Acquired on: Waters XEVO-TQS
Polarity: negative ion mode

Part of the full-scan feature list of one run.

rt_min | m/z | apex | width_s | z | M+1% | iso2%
14.91 | 283.158 | 1.4e7 | 13 | - | - | -
14.91 | 283.222 | 1.3e7 | 8 | - | - | -
14.91 | 338.853 | 1.3e7 | 13 | - | - | -
14.91 | 339.301 | 1.3e7 | 8 | - | - | -
14.91 | 338.661 | 1.1e7 | 13 | - | - | -
14.91 | 283.286 | 1.0e7 | 8 | - | - | -
14.91 | 283.094 | 1.0e7 | 11 | - | - | -
14.91 | 282.838 | 9.9e6 | 8 | - | - | -
14.91 | 282.774 | 8.3e6 | 11 | - | - | -
14.91 | 283.478 | 7.5e6 | 11 | - | - | -
14.91 | 338.597 | 6.9e6 | 16 | - | - | -
15.04 | 172.788 | 5.4e6 | 26 | - | - | -
15.08 | 172.916 | 6.2e6 | 21 | - | - | -
15.08 | 172.852 | 5.3e6 | 34 | - | - | -
15.21 | 94.936 | 4.8e6 | 32 | - | - | -
15.26 | 95.128 | 4.9e6 | 32 | - | - | -
16.35 | 94.552 | 1.3e7 | 24 | - | - | -
16.40 | 94.872 | 1.6e7 | 26 | - | - | -
16.40 | 95.064 | 1.6e7 | 24 | - | - | -
16.40 | 94.936 | 1.5e7 | 26 | - | - | -
16.40 | 94.744 | 1.5e7 | 26 | - | - | -
16.40 | 196.924 | 1.2e7 | 40 | - | - | -
16.40 | 95.192 | 1.2e7 | 29 | - | - | -
16.40 | 94.616 | 1.1e7 | 29 | - | - | -
16.40 | 95.256 | 8.9e6 | 24 | - | - | -
16.40 | 94.488 | 8.3e6 | 24 | - | - | -
16.40 | 77.073 | 8.0e6 | 40 | - | - | -
16.40 | 119.201 | 7.9e6 | 45 | - | - | -
16.40 | 118.689 | 7.5e6 | 29 | - | - | -
16.40 | 154.542 | 6.5e6 | 42 | - | - | -
16.44 | 172.852 | 1.9e7 | 37 | - | - | -
16.44 | 172.724 | 1.8e7 | 24 | - | - | -
16.44 | 172.916 | 1.7e7 | 32 | - | - | -
16.44 | 172.980 | 1.7e7 | 34 | - | - | -
16.44 | 172.788 | 1.7e7 | 29 | - | - | -
16.44 | 94.680 | 1.5e7 | 24 | - | - | -
16.44 | 173.108 | 1.5e7 | 40 | - | - | -
16.44 | 95.128 | 1.5e7 | 24 | - | - | -
16.44 | 173.172 | 1.5e7 | 42 | - | - | -
16.44 | 95.000 | 1.4e7 | 26 | - | - | -
16.44 | 94.808 | 1.3e7 | 26 | - | - | -
16.44 | 197.052 | 1.3e7 | 32 | - | - | -
16.44 | 196.988 | 1.3e7 | 100 | - | - | -
16.44 | 196.668 | 1.2e7 | 50 | - | - | -
16.44 | 196.860 | 1.2e7 | 68 | - | - | -
16.44 | 172.532 | 1.1e7 | 40 | - | - | -
16.44 | 155.118 | 1.0e7 | 34 | - | - | -
16.44 | 76.753 | 1.0e7 | 21 | - | - | -
16.44 | 118.881 | 9.7e6 | 32 | - | - | -
16.44 | 119.137 | 8.8e6 | 84 | - | - | -
16.44 | 118.817 | 8.8e6 | 42 | - | - | -
16.44 | 155.182 | 8.3e6 | 37 | - | - | -
16.44 | 76.689 | 8.2e6 | 24 | - | - | -
16.44 | 172.468 | 8.0e6 | 47 | - | - | -
16.44 | 197.308 | 6.9e6 | 71 | - | - | -
16.44 | 77.201 | 6.8e6 | 24 | - | - | -
16.44 | 118.561 | 6.7e6 | 24 | - | - | -
16.44 | 119.265 | 6.5e6 | 45 | - | - | -
16.44 | 119.329 | 5.8e6 | 55 | - | - | -
16.44 | 118.625 | 5.7e6 | 68 | - | - | -
16.44 | 196.476 | 5.5e6 | 74 | - | - | -
16.44 | 172.404 | 5.1e6 | 53 | - | - | -
16.49 | 233.096 | 2.6e7 | 58 | - | - | -
16.49 | 232.583 | 2.0e7 | 55 | - | - | -
16.49 | 154.990 | 1.3e7 | 34 | - | - | -
16.49 | 154.926 | 1.3e7 | 34 | - | - | -
16.49 | 154.862 | 1.2e7 | 32 | - | - | -
16.49 | 197.116 | 1.1e7 | 66 | - | - | -
16.49 | 196.796 | 1.1e7 | 66 | - | - | -
16.49 | 154.670 | 1.1e7 | 34 | - | - | -
16.49 | 77.009 | 1.1e7 | 18 | - | - | -
16.49 | 154.734 | 1.1e7 | 34 | - | - | -
16.49 | 196.732 | 1.0e7 | 55 | - | - | -
16.49 | 76.945 | 9.3e6 | 24 | - | - | -
16.49 | 155.054 | 9.1e6 | 45 | - | - | -
16.49 | 76.881 | 9.0e6 | 21 | - | - | -
16.49 | 76.817 | 8.6e6 | 29 | - | - | -
16.49 | 76.625 | 8.1e6 | 26 | - | - | -
16.49 | 118.753 | 7.9e6 | 45 | - | - | -
16.49 | 339.429 | 7.7e6 | 271 | - | - | -
16.49 | 196.540 | 7.2e6 | 37 | - | - | -
16.49 | 155.246 | 6.9e6 | 29 | - | - | -
16.49 | 95.320 | 5.9e6 | 21 | - | - | -
16.49 | 254.606 | 5.3e6 | 327 | - | - | -
16.49 | 76.497 | 5.2e6 | 32 | - | - | -
16.49 | 257.935 | 5.0e6 | 87 | - | - | -
16.49 | 232.327 | 5.0e6 | 47 | - | - | -
16.49 | 234.504 | 4.9e6 | 40 | - | - | -
16.49 | 221.124 | 4.7e6 | 26 | - | - | -
16.53 | 232.903 | 3.2e7 | 53 | - | - | -
16.53 | 232.839 | 3.0e7 | 55 | - | - | -
16.53 | 233.031 | 3.0e7 | 53 | - | - | -
16.53 | 232.967 | 2.9e7 | 53 | - | - | -
16.53 | 232.775 | 2.8e7 | 53 | - | - | -
16.53 | 232.711 | 2.6e7 | 58 | - | - | -
16.53 | 232.647 | 2.6e7 | 58 | - | - | -
16.53 | 233.224 | 2.2e7 | 55 | - | - | -
16.53 | 232.519 | 2.1e7 | 55 | - | - | -
16.53 | 256.655 | 1.6e7 | 82 | - | - | -
16.53 | 173.044 | 1.6e7 | 34 | - | - | -
16.53 | 232.455 | 1.5e7 | 61 | - | - | -
16.53 | 293.017 | 1.2e7 | 87 | - | - | -
16.53 | 172.596 | 1.2e7 | 26 | - | - | -
16.53 | 339.237 | 1.1e7 | 287 | - | - | -
16.53 | 154.798 | 1.1e7 | 32 | - | - | -
16.53 | 339.365 | 1.1e7 | 314 | - | - | -
16.53 | 292.697 | 9.9e6 | 100 | - | - | -
16.53 | 154.606 | 9.2e6 | 26 | - | - | -
16.53 | 119.073 | 9.0e6 | 29 | - | - | -
16.53 | 76.561 | 8.3e6 | 21 | - | - | -
16.53 | 233.416 | 6.9e6 | 40 | - | - | -
16.53 | 234.120 | 6.9e6 | 40 | - | - | -
16.53 | 292.505 | 6.8e6 | 53 | - | - | -
16.53 | 77.137 | 6.8e6 | 47 | - | - | -
16.53 | 315.039 | 6.5e6 | 92 | - | - | -
16.53 | 154.478 | 6.5e6 | 61 | - | - | -
16.53 | 173.300 | 6.3e6 | 34 | - | - | -
16.53 | 233.736 | 6.2e6 | 66 | - | - | -
16.53 | 233.992 | 5.9e6 | 47 | - | - | -
16.53 | 292.377 | 5.7e6 | 47 | - | - | -
16.53 | 234.760 | 5.6e6 | 92 | - | - | -
16.53 | 281.237 | 5.3e6 | 208 | - | - | -
16.53 | 234.184 | 5.0e6 | 29 | - | - | -
16.53 | 314.398 | 4.8e6 | 61 | - | - | -
16.53 | 155.310 | 4.8e6 | 26 | - | - | -
16.53 | 310.493 | 4.7e6 | 63 | - | - | -
16.57 | 233.160 | 2.4e7 | 55 | - | - | -
16.57 | 256.526 | 1.5e7 | 92 | - | - | -
16.57 | 172.660 | 1.5e7 | 26 | - | - | -
16.57 | 233.288 | 1.4e7 | 24 | - | - | -
16.57 | 173.236 | 1.3e7 | 24 | - | - | -
16.57 | 197.180 | 1.2e7 | 37 | - | - | -
16.57 | 339.109 | 1.2e7 | 100 | - | - | -
16.57 | 292.825 | 1.1e7 | 69 | - | - | -
16.57 | 292.889 | 1.0e7 | 92 | - | - | -
16.57 | 196.604 | 9.9e6 | 63 | - | - | -
16.57 | 119.009 | 9.6e6 | 40 | - | - | -
16.57 | 118.945 | 9.0e6 | 32 | - | - | -
16.57 | 292.569 | 9.0e6 | 50 | - | - | -
16.57 | 293.209 | 8.9e6 | 203 | - | - | -
16.57 | 338.661 | 7.9e6 | 84 | - | - | -
16.57 | 197.244 | 7.7e6 | 140 | - | - | -
16.57 | 234.888 | 7.1e6 | 95 | - | - | -
16.57 | 315.167 | 6.5e6 | 37 | - | - | -
16.57 | 234.696 | 6.3e6 | 32 | - | - | -
16.57 | 234.056 | 6.0e6 | 50 | - | - | -
16.57 | 234.952 | 5.8e6 | 76 | - | - | -
16.57 | 138.024 | 4.6e6 | 79 | - | - | -
16.57 | 258.895 | 4.6e6 | 82 | - | - | -
16.62 | 256.718 | 2.0e7 | 76 | - | - | -
16.62 | 292.953 | 1.1e7 | 140 | - | - | -
16.62 | 293.081 | 1.0e7 | 169 | - | - | -
16.62 | 232.391 | 1.0e7 | 40 | - | - | -
16.62 | 314.910 | 6.9e6 | 108 | - | - | -
16.62 | 234.824 | 6.9e6 | 42 | - | - | -
16.62 | 314.782 | 6.3e6 | 74 | - | - | -
16.62 | 295.001 | 5.6e6 | 95 | - | - | -
16.62 | 257.871 | 5.5e6 | 90 | - | - | -
16.62 | 257.423 | 4.9e6 | 129 | - | - | -
16.66 | 257.039 | 1.7e7 | 105 | - | - | -
16.66 | 257.103 | 1.5e7 | 82 | - | - | -
16.66 | 292.761 | 1.3e7 | 76 | - | - | -
16.66 | 339.173 | 1.1e7 | 287 | - | - | -
16.66 | 233.352 | 7.8e6 | 50 | - | - | -
16.66 | 292.441 | 6.7e6 | 47 | - | - | -
16.66 | 314.975 | 6.5e6 | 61 | - | - | -
16.66 | 314.654 | 6.0e6 | 58 | - | - | -
16.66 | 233.800 | 6.0e6 | 55 | - | - | -
16.66 | 233.864 | 5.8e6 | 69 | - | - | -
16.66 | 314.590 | 5.3e6 | 47 | - | - | -
16.66 | 235.208 | 5.2e6 | 61 | - | - | -
16.66 | 233.672 | 5.2e6 | 42 | - | - | -
16.66 | 234.568 | 4.7e6 | 63 | - | - | -
16.66 | 141.033 | 4.7e6 | 92 | - | - | -
16.66 | 326.241 | 4.6e6 | 53 | - | - | -
16.71 | 256.911 | 2.2e7 | 84 | - | - | -
16.71 | 256.847 | 2.1e7 | 76 | - | - | -
16.71 | 256.975 | 2.1e7 | 50 | - | - | -
16.71 | 256.783 | 1.8e7 | 79 | - | - | -
16.71 | 256.590 | 1.7e7 | 76 | - | - | -
16.71 | 257.167 | 1.6e7 | 50 | - | - | -
16.71 | 257.231 | 1.4e7 | 79 | - | - | -
16.71 | 256.462 | 1.2e7 | 129 | - | - | -
16.71 | 338.789 | 9.4e6 | 171 | - | - | -
16.71 | 257.295 | 8.6e6 | 79 | - | - | -
16.71 | 257.359 | 7.1e6 | 42 | - | - | -
16.71 | 235.016 | 6.3e6 | 58 | - | - | -
16.71 | 235.144 | 6.2e6 | 74 | - | - | -
16.71 | 338.597 | 5.6e6 | 119 | - | - | -
16.71 | 276.948 | 5.3e6 | 42 | - | - | -
16.71 | 310.429 | 5.1e6 | 63 | - | - | -
16.71 | 314.462 | 5.0e6 | 71 | - | - | -
16.75 | 292.633 | 1.0e7 | 74 | - | - | -
16.75 | 310.877 | 1.0e7 | 303 | - | - | -
16.75 | 256.398 | 9.9e6 | 87 | - | - | -
16.75 | 338.725 | 9.2e6 | 224 | - | - | -
16.75 | 315.103 | 5.8e6 | 47 | - | - | -
16.75 | 234.632 | 4.8e6 | 40 | - | - | -
16.79 | 338.853 | 1.1e7 | 163 | - | - | -
16.79 | 293.145 | 1.1e7 | 161 | - | - | -
16.79 | 235.080 | 6.1e6 | 87 | - | - | -
16.79 | 258.831 | 6.1e6 | 37 | - | - | -
16.79 | 216.771 | 5.3e6 | 84 | - | - | -
16.79 | 314.526 | 5.1e6 | 79 | - | - | -
16.79 | 259.023 | 4.8e6 | 87 | - | - | -
16.84 | 282.774 | 1.5e7 | 240 | - | - | -
16.84 | 338.981 | 1.2e7 | 253 | - | - | -
16.84 | 314.847 | 6.3e6 | 87 | - | - | -
16.84 | 314.718 | 5.7e6 | 105 | - | - | -
16.88 | 339.557 | 5.6e6 | 66 | - | - | -
16.88 | 283.862 | 5.1e6 | 163 | - | - | -
16.88 | 258.127 | 4.7e6 | 90 | - | - | -
16.93 | 140.841 | 4.6e6 | 137 | - | - | -
17.01 | 233.928 | 5.3e6 | 58 | - | - | -
17.06 | 283.606 | 1.1e7 | 187 | - | - | -
17.10 | 339.045 | 1.2e7 | 271 | - | - | -
17.10 | 280.981 | 6.8e6 | 129 | - | - | -
17.10 | 280.853 | 5.7e6 | 187 | - | - | -
17.10 | 281.045 | 5.6e6 | 203 | - | - | -
17.14 | 283.222 | 2.3e7 | 269 | - | - | -
17.19 | 282.902 | 2.0e7 | 277 | - | - | -
17.19 | 282.838 | 1.9e7 | 242 | - | - | -
17.19 | 255.950 | 5.8e6 | 119 | - | - | -
17.23 | 220.868 | 6.0e6 | 55 | - | - | -
17.28 | 254.670 | 9.9e6 | 277 | - | - | -
17.32 | 339.301 | 1.2e7 | 187 | - | - | -
17.32 | 339.621 | 4.7e6 | 29 | - | - | -
17.32 | 137.960 | 4.5e6 | 68 | - | - | -
17.36 | 216.899 | 6.3e6 | 71 | - | - | -
17.36 | 293.337 | 6.2e6 | 314 | - | - | -
17.41 | 269.202 | 5.3e6 | 379 | - | - | -
17.45 | 310.685 | 8.6e6 | 361 | - | - | -
17.45 | 242.250 | 5.0e6 | 40 | - | - | -
17.50 | 311.070 | 1.1e7 | 300 | - | - | -
17.50 | 226.822 | 6.0e6 | 50 | - | - | -
17.50 | 283.990 | 5.8e6 | 250 | - | - | -
17.50 | 168.947 | 4.7e6 | 45 | - | - | -
17.54 | 282.710 | 1.1e7 | 253 | - | - | -
17.54 | 227.270 | 5.5e6 | 74 | - | - | -
17.54 | 284.118 | 5.4e6 | 240 | - | - | -
17.58 | 170.868 | 6.9e6 | 245 | - | - | -
17.58 | 267.474 | 5.0e6 | 40 | - | - | -
17.58 | 276.692 | 4.5e6 | 76 | - | - | -
17.63 | 284.438 | 5.8e6 | 129 | - | - | -
17.63 | 277.076 | 5.3e6 | 61 | - | - | -
17.72 | 255.182 | 2.2e7 | 282 | - | - | -
17.76 | 256.142 | 5.0e6 | 134 | - | - | -
17.80 | 283.158 | 2.3e7 | 269 | - | - | -
17.80 | 143.146 | 6.1e6 | 248 | - | - | -
17.80 | 296.922 | 5.0e6 | 169 | - | - | -
17.80 | 143.338 | 4.7e6 | 24 | - | - | -
17.80 | 151.149 | 4.6e6 | 187 | - | - | -
17.85 | 283.094 | 2.3e7 | 263 | - | - | -
17.85 | 338.917 | 1.1e7 | 169 | - | - | -
17.85 | 179.062 | 1.1e7 | 324 | - | - | -
17.85 | 256.206 | 5.3e6 | 237 | - | - | -
17.85 | 114.976 | 5.1e6 | 411 | - | - | -
17.94 | 284.246 | 7.1e6 | 74 | - | - | -
17.94 | 256.270 | 5.2e6 | 213 | - | - | -
17.94 | 241.482 | 5.0e6 | 200 | - | - | -
17.98 | 156.847 | 8.4e6 | 235 | - | - | -
17.98 | 284.054 | 6.2e6 | 61 | - | - | -
17.98 | 281.173 | 6.0e6 | 303 | - | - | -
17.98 | 178.550 | 5.6e6 | 327 | - | - | -
18.02 | 254.798 | 1.6e7 | 308 | - | - | -
18.02 | 255.502 | 1.3e7 | 332 | - | - | -
18.02 | 199.037 | 7.0e6 | 232 | - | - | -
18.07 | 283.670 | 7.3e6 | 248 | - | - | -
18.07 | 281.301 | 6.3e6 | 224 | - | - | -
18.07 | 297.370 | 5.1e6 | 171 | - | - | -
18.07 | 276.820 | 4.8e6 | 303 | - | - | -
18.11 | 282.966 | 2.2e7 | 261 | - | - | -
18.11 | 283.478 | 1.9e7 | 253 | - | - | -
18.11 | 157.039 | 8.3e6 | 335 | - | - | -
18.11 | 297.178 | 6.3e6 | 366 | - | - | -
18.11 | 157.359 | 6.0e6 | 256 | - | - | -
18.11 | 274.836 | 5.2e6 | 440 | - | - | -
18.15 | 254.990 | 2.1e7 | 374 | - | - | -
18.15 | 325.217 | 1.4e7 | 393 | - | - | -
18.15 | 199.165 | 6.5e6 | 329 | - | - | -
18.15 | 169.075 | 5.5e6 | 250 | - | - | -
18.20 | 283.734 | 7.5e6 | 174 | - | - | -
18.20 | 178.614 | 7.3e6 | 271 | - | - | -
18.20 | 293.401 | 6.1e6 | 121 | - | - | -
18.20 | 283.798 | 5.7e6 | 208 | - | - | -
18.24 | 142.954 | 6.6e6 | 203 | - | - | -
18.24 | 143.210 | 6.0e6 | 285 | - | - | -
18.24 | 269.010 | 5.5e6 | 398 | - | - | -
18.24 | 184.696 | 5.4e6 | 13 | - | - | -
18.24 | 283.926 | 4.8e6 | 253 | - | - | -
18.24 | 284.502 | 4.7e6 | 137 | - | - | -
18.29 | 179.318 | 7.7e6 | 161 | - | - | -
18.29 | 196.540 | 5.7e6 | 103 | - | - | -
18.29 | 141.097 | 5.6e6 | 103 | - | - | -
18.29 | 276.948 | 5.0e6 | 69 | - | - | -
18.33 | 283.414 | 2.2e7 | 237 | - | - | -
18.33 | 325.281 | 1.4e7 | 377 | - | - | -
18.33 | 311.198 | 1.1e7 | 306 | - | - | -
18.33 | 157.103 | 8.4e6 | 219 | - | - | -
18.37 | 255.374 | 1.7e7 | 300 | - | - | -
18.37 | 254.734 | 1.4e7 | 282 | - | - | -
18.37 | 310.749 | 1.1e7 | 314 | - | - | -
18.37 | 339.493 | 8.7e6 | 79 | - | - | -
18.37 | 170.932 | 8.6e6 | 271 | - | - | -
18.42 | 283.286 | 2.4e7 | 253 | - | - | -
18.42 | 134.183 | 1.6e7 | 124 | - | - | -
18.42 | 325.089 | 1.5e7 | 390 | - | - | -
18.42 | 325.473 | 9.4e6 | 348 | - | - | -
18.42 | 264.849 | 5.2e6 | 227 | - | - | -
18.46 | 255.118 | 1.9e7 | 358 | - | - | -
18.46 | 133.863 | 1.5e7 | 126 | - | - | -
18.46 | 283.542 | 1.4e7 | 250 | - | - | -
18.46 | 179.126 | 1.2e7 | 308 | - | - | -
18.46 | 310.813 | 1.1e7 | 308 | - | - | -
18.46 | 255.566 | 9.5e6 | 274 | - | - | -
18.46 | 171.188 | 7.5e6 | 190 | - | - | -
18.46 | 198.909 | 6.1e6 | 250 | - | - | -
18.46 | 151.021 | 5.0e6 | 34 | - | - | -
18.51 | 255.246 | 2.0e7 | 358 | - | - | -
18.51 | 133.735 | 1.3e7 | 142 | - | - | -
18.51 | 324.769 | 1.1e7 | 408 | - | - | -
18.51 | 133.543 | 7.5e6 | 66 | - | - | -
18.51 | 274.900 | 7.2e6 | 116 | - | - | -
18.51 | 282.646 | 6.2e6 | 256 | - | - | -
18.51 | 170.740 | 5.2e6 | 274 | - | - | -
18.51 | 220.868 | 5.1e6 | 161 | - | - | -
18.55 | 134.247 | 1.4e7 | 142 | - | - | -
18.55 | 324.833 | 1.3e7 | 369 | - | - | -
18.55 | 311.646 | 5.3e6 | 50 | - | - | -
18.55 | 137.960 | 4.9e6 | 111 | - | - | -
18.59 | 133.991 | 1.5e7 | 148 | - | - | -
18.59 | 198.973 | 6.1e6 | 356 | - | - | -
18.59 | 324.577 | 5.8e6 | 395 | - | - | -
18.59 | 199.293 | 5.6e6 | 216 | - | - | -
18.59 | 256.078 | 5.2e6 | 263 | - | - | -
18.59 | 256.014 | 5.1e6 | 145 | - | - | -
18.64 | 133.671 | 1.1e7 | 132 | - | - | -
18.64 | 142.826 | 4.9e6 | 184 | - | - | -
18.64 | 151.213 | 4.6e6 | 116 | - | - | -
18.68 | 133.927 | 1.6e7 | 150 | - | - | -
18.68 | 134.311 | 1.3e7 | 103 | - | - | -
18.68 | 311.326 | 1.1e7 | 329 | - | - | -
18.68 | 296.794 | 6.5e6 | 240 | - | - | -
18.68 | 265.169 | 5.3e6 | 329 | - | - | -
18.68 | 221.188 | 5.1e6 | 308 | - | - | -
18.68 | 296.986 | 5.0e6 | 366 | - | - | -
18.73 | 283.030 | 2.0e7 | 258 | - | - | -
18.73 | 283.350 | 2.0e7 | 258 | - | - | -
18.73 | 255.438 | 1.5e7 | 279 | - | - | -
18.73 | 133.607 | 9.0e6 | 148 | - | - | -
18.73 | 156.975 | 8.8e6 | 300 | - | - | -
18.73 | 134.375 | 8.4e6 | 97 | - | - | -
18.73 | 150.829 | 4.6e6 | 227 | - | - | -
18.77 | 156.719 | 6.1e6 | 300 | - | - | -
18.77 | 284.182 | 5.8e6 | 285 | - | - | -
18.81 | 179.254 | 9.2e6 | 266 | - | - | -
18.81 | 269.074 | 5.8e6 | 177 | - | - | -
18.81 | 220.996 | 5.2e6 | 337 | - | - | -
18.81 | 143.338 | 4.6e6 | 124 | - | - | -
18.86 | 255.054 | 2.1e7 | 337 | - | - | -
18.86 | 134.119 | 1.6e7 | 129 | - | - | -
18.86 | 284.374 | 5.7e6 | 303 | - | - | -
18.86 | 280.789 | 5.3e6 | 240 | - | - | -
18.86 | 137.832 | 5.2e6 | 142 | - | - | -
18.86 | 296.858 | 5.0e6 | 319 | - | - | -
18.86 | 142.762 | 4.8e6 | 192 | - | - | -
18.90 | 266.705 | 9.6e6 | 227 | - | - | -
18.90 | 311.390 | 8.7e6 | 308 | - | - | -
18.90 | 178.678 | 8.1e6 | 240 | - | - | -
18.90 | 157.231 | 7.9e6 | 348 | - | - | -
18.90 | 157.295 | 7.7e6 | 277 | - | - | -
18.90 | 255.630 | 6.9e6 | 113 | - | - | -
18.90 | 256.334 | 5.8e6 | 269 | - | - | -
18.90 | 143.082 | 5.8e6 | 300 | - | - | -
18.90 | 275.028 | 5.6e6 | 451 | - | - | -
18.90 | 277.012 | 4.8e6 | 377 | - | - | -
18.95 | 134.055 | 1.6e7 | 153 | - | - | -
18.95 | 178.998 | 1.1e7 | 335 | - | - | -
18.95 | 157.167 | 8.6e6 | 279 | - | - | -
18.95 | 170.996 | 8.3e6 | 187 | - | - | -
18.95 | 171.380 | 6.5e6 | 219 | - | - | -
18.95 | 179.382 | 5.4e6 | 324 | - | - | -
18.95 | 276.884 | 5.3e6 | 92 | - | - | -
18.99 | 255.310 | 1.8e7 | 348 | - | - | -
18.99 | 170.804 | 6.7e6 | 187 | - | - | -
18.99 | 143.018 | 6.2e6 | 279 | - | - | -
18.99 | 221.252 | 6.1e6 | 232 | - | - | -
18.99 | 169.011 | 5.9e6 | 306 | - | - | -
18.99 | 284.310 | 5.7e6 | 234 | - | - | -
18.99 | 297.050 | 5.4e6 | 369 | - | - | -
18.99 | 116.512 | 5.2e6 | 213 | - | - | -
18.99 | 151.021 | 4.8e6 | 124 | - | - | -
19.03 | 133.799 | 1.5e7 | 119 | - | - | -
19.03 | 265.233 | 6.3e6 | 445 | - | - | -
19.03 | 265.297 | 5.9e6 | 356 | - | - | -
19.03 | 310.557 | 5.4e6 | 279 | - | - | -
19.08 | 311.518 | 5.6e6 | 432 | - | - | -
19.08 | 257.359 | 5.2e6 | 24 | - | - | -
19.08 | 275.092 | 5.1e6 | 256 | - | - | -
19.08 | 184.952 | 4.8e6 | 211 | - | - | -
